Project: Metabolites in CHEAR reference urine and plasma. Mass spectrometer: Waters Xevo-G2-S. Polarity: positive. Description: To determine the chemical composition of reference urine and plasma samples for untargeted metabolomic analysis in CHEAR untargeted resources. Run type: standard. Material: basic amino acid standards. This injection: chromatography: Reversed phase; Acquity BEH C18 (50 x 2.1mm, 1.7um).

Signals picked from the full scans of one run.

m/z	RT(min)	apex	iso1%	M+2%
362.927	7.54	4.8e2	-	-
253.059	7.54	4.8e2	-	-
173.084	7.54	4.5e2	-	-
365.121	7.54	4.3e2	-	-
252.233	7.54	4.1e2	-	-
377.332	7.54	2.9e2	-	-
422.355	7.56	9.1e2	-	-
352.316	7.56	8.3e2	-	-
132.532	7.56	8.0e2	-	-
237.057	7.56	6.8e2	-	-
226.960	7.56	6.6e2	-	-
301.077	7.56	6.2e2	-	-
171.101	7.56	4.1e2	-	-
356.306	7.56	3.9e2	-	-
520.381	7.56	3.9e2	-	-
182.988	7.56	3.8e2	-	-
284.907	7.56	3.6e2	-	-
538.023	7.58	9.2e2	-	-
509.183	7.58	7.2e2	-	-
111.520	7.58	5.9e2	-	-
92.037	7.58	5.7e2	-	-
217.095	7.58	4.7e2	-	-
284.912	7.58	4.4e2	-	-
364.320	7.58	3.0e2	-	-
357.275	7.58	2.6e2	-	-
501.090	7.59	9.2e2	-	-
508.181	7.59	9.1e2	-	-
399.260	7.59	8.9e2	-	-
254.066	7.59	7.4e2	-	-
337.092	7.59	7.0e2	-	-
143.055	7.59	5.7e2	-	-
143.992	7.59	4.1e2	-	-
416.284	7.59	3.1e2	-	-
118.122	7.61	5.1e2	-	-
406.323	7.61	4.8e2	-	-
281.099	7.61	4.7e2	-	-
195.121	7.61	4.5e2	-	-
192.136	7.61	3.9e2	-	-
334.308	7.61	3.1e2	-	-
406.348	7.63	9.8e2	-	-
422.366	7.63	9.7e2	44	-
220.936	7.63	5.5e2	-	-
173.073	7.63	3.0e2	-	-
510.429	7.65	1.0e3	-	-
157.091	7.65	9.5e2	-	-
709.528	7.65	9.5e2	-	-
443.329	7.65	8.7e2	-	-
252.226	7.65	8.4e2	-	-
709.471	7.65	5.7e2	-	-
132.527	7.65	4.2e2	-	-
542.043	7.66	7.9e2	-	-
576.980	7.66	7.7e2	-	-
265.961	7.66	5.1e2	-	-
339.342	7.66	5.1e2	-	-
452.387	7.66	4.9e2	-	-
554.464	7.66	4.3e2	-	-
440.143	7.66	4.2e2	-	-
158.958	7.66	3.7e2	-	-
453.339	7.66	3.5e2	-	-
100.119	7.66	3.5e2	-	-
301.091	7.66	3.4e2	-	-
103.951	7.68	9.8e2	-	-
356.351	7.68	9.7e2	-	-
102.128	7.68	7.9e2	-	-
422.075	7.68	5.2e2	-	-
400.249	7.68	5.0e2	-	-
154.058	7.68	4.9e2	-	-
145.979	7.68	4.7e2	-	-
710.508	7.68	3.8e2	-	-
548.356	7.68	3.2e2	-	-
171.149	7.70	1.0e3	-	-
401.371	7.70	9.6e2	-	-
501.123	7.70	9.5e2	-	-
338.349	7.70	8.7e2	-	-
356.332	7.70	7.4e2	-	-
121.963	7.70	6.7e2	-	-
149.078	7.70	6.0e2	-	-
444.336	7.70	5.0e2	-	-
111.521	7.70	4.4e2	-	-
360.192	7.70	4.1e2	-	-
259.027	7.70	3.5e2	-	-
296.044	7.71	9.2e2	-	-
399.288	7.71	7.7e2	-	-
473.080	7.71	7.6e2	-	-
382.313	7.71	4.9e2	-	-
102.092	7.71	4.1e2	-	-
173.113	7.71	3.7e2	-	-
271.020	7.73	9.9e2	-	-
310.306	7.73	9.0e2	-	-
108.068	7.73	8.4e2	-	-
226.940	7.73	7.9e2	-	-
406.329	7.73	6.4e2	-	-
574.965	7.73	4.3e2	-	-
170.068	7.73	3.9e2	-	-
542.023	7.75	1.0e3	-	-
217.101	7.75	7.1e2	-	-
561.030	7.75	6.1e2	-	-
576.967	7.75	5.4e2	-	-
393.205	7.75	5.4e2	-	-
378.278	7.75	5.4e2	-	-
429.260	7.75	5.4e2	-	-
356.304	7.75	4.8e2	-	-
584.095	7.75	4.2e2	-	-
356.319	7.77	7.7e2	-	-
167.154	7.77	7.4e2	-	-
349.250	7.77	5.0e2	-	-
337.114	7.77	5.0e2	-	-
110.017	7.77	4.7e2	-	-
480.349	7.77	4.2e2	-	-
347.237	7.77	4.1e2	-	-
575.037	7.77	3.7e2	-	-
230.140	7.79	1.0e3	-	-
469.306	7.79	9.6e2	-	-
257.005	7.79	6.4e2	-	-
582.101	7.79	6.1e2	-	-
708.460	7.79	5.7e2	-	-
132.534	7.79	5.6e2	-	-
430.925	7.79	4.7e2	-	-
207.159	7.79	4.6e2	-	-
273.035	7.80	1.0e3	-	-
253.081	7.80	9.2e2	-	-
337.246	7.80	8.3e2	-	-
501.096	7.80	8.0e2	-	-
288.922	7.80	8.0e2	-	-
451.304	7.80	5.8e2	-	-
174.083	7.80	4.7e2	-	-
473.380	7.82	9.8e2	-	-
194.110	7.82	9.5e2	-	-
100.114	7.82	8.6e2	-	-
239.052	7.82	7.5e2	-	-
587.526	7.82	6.8e2	-	-
105.950	7.82	5.9e2	-	-
173.079	7.82	5.6e2	-	-
566.892	7.82	4.5e2	-	-
171.152	7.84	9.3e2	-	-
611.639	7.84	7.5e2	-	-
125.982	7.84	6.7e2	-	-
537.532	7.84	6.4e2	-	-
520.313	7.84	5.4e2	-	-
582.565	7.84	4.4e2	-	-
191.048	7.84	4.4e2	-	-
401.376	7.84	4.3e2	-	-
253.061	7.85	9.3e2	-	-
296.014	7.85	7.2e2	-	-
626.483	7.85	4.7e2	-	-
372.255	7.85	4.3e2	-	-
430.913	7.87	9.5e2	-	-
167.004	7.87	5.8e2	-	-
274.268	7.87	5.6e2	-	-
437.238	7.87	5.1e2	-	-
184.988	7.89	9.6e2	-	-
121.972	7.89	9.2e2	-	-
365.129	7.89	8.1e2	-	-
566.577	7.89	6.7e2	-	-
216.926	7.89	6.6e2	-	-
498.892	7.89	6.6e2	-	-
339.268	7.89	6.0e2	-	-
145.989	7.89	5.8e2	-	-
230.150	7.89	5.4e2	-	-
230.135	7.89	5.4e2	-	-
430.387	7.89	4.5e2	-	-
607.389	7.89	4.2e2	-	-
501.375	7.89	4.0e2	-	-
221.016	7.90	1.0e3	-	-
252.200	7.90	8.1e2	-	-
709.458	7.90	6.4e2	-	-
112.023	7.90	6.0e2	-	-
436.268	7.90	5.9e2	-	-
656.218	7.90	5.4e2	-	-
612.624	7.90	4.8e2	-	-
709.552	7.90	4.7e2	-	-
282.282	7.90	4.5e2	-	-
239.046	7.90	4.3e2	-	-
122.548	7.92	1.0e3	-	-
108.070	7.92	9.4e2	-	-
700.552	7.92	9.3e2	-	-
490.340	7.92	6.3e2	-	-
173.115	7.92	5.0e2	-	-
369.272	7.92	4.7e2	-	-
399.258	7.94	1.0e3	-	-
633.446	7.94	8.0e2	-	-
107.058	7.94	7.8e2	-	-
338.346	7.94	7.5e2	-	-
429.402	7.94	7.5e2	-	-
170.070	7.94	7.0e2	-	-
123.965	7.94	6.8e2	-	-
521.334	7.94	6.5e2	-	-
275.053	7.94	6.1e2	-	-
510.423	7.94	5.7e2	-	-
444.295	7.94	5.4e2	-	-
361.249	7.94	5.1e2	-	-
102.093	7.94	3.5e2	-	-
582.587	7.95	1.0e3	-	-
611.591	7.95	8.6e2	-	-
310.306	7.95	7.2e2	-	-
521.360	7.95	7.2e2	-	-
420.883	7.95	6.0e2	-	-
263.030	7.95	3.7e2	-	-
471.345	7.95	3.6e2	-	-
229.155	7.97	1.0e3	-	-
663.468	7.97	1.0e3	68	-
250.190	7.97	9.1e2	-	-
149.083	7.97	9.1e2	-	-
178.134	7.97	7.3e2	-	-
638.646	7.97	7.0e2	-	-
501.338	7.97	6.8e2	-	-
588.573	7.97	6.7e2	-	-
337.240	7.97	6.3e2	-	-
664.417	7.97	6.0e2	-	-
593.592	7.97	5.4e2	-	-
480.363	7.97	4.9e2	-	-
663.490	7.97	4.9e2	-	-
130.164	7.97	4.8e2	-	-
259.022	7.97	4.7e2	-	-
559.492	7.97	4.3e2	-	-
174.091	7.99	1.0e3	-	-
392.348	7.99	1.0e3	-	-
362.922	7.99	9.6e2	-	-
537.522	7.99	9.3e2	-	-
399.238	7.99	9.0e2	-	-
262.178	7.99	8.4e2	-	-
559.515	7.99	8.3e2	-	-
124.089	7.99	7.2e2	-	-
363.268	7.99	6.2e2	-	-
388.230	7.99	5.0e2	-	-
638.662	7.99	5.0e2	-	-
167.158	7.99	4.9e2	-	-
384.340	8.01	8.1e2	-	-
663.408	8.01	7.5e2	-	-
710.478	8.01	5.3e2	-	-
270.025	8.39	1.2e2	-	-
